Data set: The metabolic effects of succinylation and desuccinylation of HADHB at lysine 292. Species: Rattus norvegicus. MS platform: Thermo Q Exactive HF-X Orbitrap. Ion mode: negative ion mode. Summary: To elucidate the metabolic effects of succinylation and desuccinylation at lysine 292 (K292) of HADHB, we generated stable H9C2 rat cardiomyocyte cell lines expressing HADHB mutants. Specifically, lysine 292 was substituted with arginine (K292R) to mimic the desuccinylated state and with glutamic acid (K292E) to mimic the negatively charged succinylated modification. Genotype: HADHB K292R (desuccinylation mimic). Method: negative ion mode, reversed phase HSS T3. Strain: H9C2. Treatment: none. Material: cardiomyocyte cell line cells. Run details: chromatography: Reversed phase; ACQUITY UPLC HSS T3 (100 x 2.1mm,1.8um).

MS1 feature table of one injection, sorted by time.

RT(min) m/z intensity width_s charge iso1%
0.84 258.9134 3.8e6 5 - -
0.84 223.0191 3.3e6 4 - -
0.84 258.9308 3.3e6 5 - -
0.84 171.0267 3.0e6 4 - -
0.84 374.8494 2.9e6 5 - -
0.84 469.6959 2.6e6 4 - -
0.84 280.9780 2.0e6 3 - -
0.84 352.8483 1.7e6 5 - -
0.84 250.8420 1.4e6 4 - -
0.84 296.8383 1.4e6 6 - -
0.84 318.8874 1.3e6 4 - -
0.84 260.9106 1.3e6 4 - -
0.84 356.8893 1.3e6 5 - -
0.84 430.7547 1.2e6 7 - -
0.84 310.8168 1.1e6 4 - -
0.84 430.8095 1.1e6 4 - -
0.84 546.6724 1.1e6 8 - -
0.84 176.9094 8.3e5 4 - -
0.85 148.9790 3.9e6 5 - -
0.85 238.9281 2.9e6 6 - -
0.85 542.6278 2.5e6 6 - -
0.85 498.6760 2.4e6 13 - -
0.85 408.7665 2.3e6 4 - -
0.85 704.5296 2.0e6 7 - -
0.85 432.8063 2.0e6 5 - -
0.85 406.7660 2.0e6 6 - -
0.85 494.7228 1.9e6 7 - -
0.85 296.8685 1.8e6 4 - -
0.85 464.7256 1.8e6 6 - -
0.85 429.7268 1.8e6 4 - -
0.85 467.7001 1.7e6 5 - -
0.85 268.8180 1.3e6 7 - -
0.85 283.2641 1.2e6 3 - -
0.85 401.7461 1.0e6 7 - -
0.85 341.9032 8.8e5 5 - -
0.85 262.8995 8.7e5 3 - -
0.86 408.7396 5.1e6 5 - -
0.86 472.7409 4.2e6 12 - -
0.86 484.6729 2.8e6 5 - -
0.86 414.7343 2.2e6 13 - -
0.86 564.6253 2.0e6 4 - -
0.86 546.6244 1.9e6 7 - -
0.86 238.8627 1.9e6 7 - -
0.86 568.6725 1.8e6 6 - -
0.86 400.7495 1.7e6 13 - -
0.86 112.0505 1.4e6 10 - -
0.86 455.6872 1.4e6 6 - -
0.86 278.8589 1.3e6 5 - -
0.86 582.6385 1.1e6 5 - -
0.86 354.8027 1.1e6 4 - -
0.87 506.7214 2.0e6 10 - -
0.87 513.6490 1.7e6 3 - -
0.87 116.0342 1.6e6 19 - -
0.87 126.9970 1.2e6 9 - -
0.87 532.7425 1.2e6 10 - -
0.89 485.6661 2.4e6 13 - -
0.89 520.6431 1.2e6 4 - -
0.89 233.1539 1.1e6 7 - -
0.89 130.0500 1.1e6 10 - -
0.90 648.6116 1.4e6 5 - -
0.90 400.7223 1.4e6 3 - -
0.90 369.7716 1.2e6 9 - -
0.90 792.4245 9.9e5 4 - -
0.91 508.7173 2.9e6 14 - -
0.91 290.8129 1.1e6 4 - -
0.91 437.7157 9.3e5 6 - -
0.94 101.0232 5.2e6 11 - -
0.94 255.2322 3.9e6 9 - -
0.94 183.9618 3.5e6 5 - -
0.94 158.8457 3.3e6 3 - -
0.94 171.1015 2.7e6 11 - -
0.94 504.9447 2.0e6 4 - -
0.94 527.9699 1.9e6 5 - -
0.94 129.0547 1.9e6 12 - -
0.94 307.0786 1.9e6 3 - -
0.94 241.9205 1.3e6 3 - -
0.94 197.9694 1.3e6 11 - -
0.94 205.0171 1.0e6 5 - -
0.95 277.0330 5.1e6 5 - -
0.95 280.0350 4.5e6 4 - -
0.95 252.4901 4.3e6 3 - -
0.95 420.1086 3.7e6 4 - -
0.95 243.0385 3.1e6 4 - -
0.95 130.0613 3.0e6 3 - -
0.95 482.9607 2.9e6 4 - -
0.95 242.0795 2.8e6 4 - -
0.95 415.0078 2.6e6 5 - -
0.95 256.0590 2.6e6 5 - -
0.95 477.0078 2.1e6 3 - -
0.95 174.0873 2.0e6 3 - -
0.95 161.0444 2.0e6 13 - -
0.95 301.9239 2.0e6 4 - -
0.95 127.0503 1.8e6 3 - -
0.95 79.9563 1.8e6 4 - -
0.95 359.8823 1.8e6 4 - -
0.95 105.0180 1.6e6 20 - -
0.95 189.9882 1.4e6 7 - -
0.95 442.0147 1.4e6 5 - -
0.95 512.7566 1.2e6 10 - -
0.96 221.9837 5.2e6 5 - -
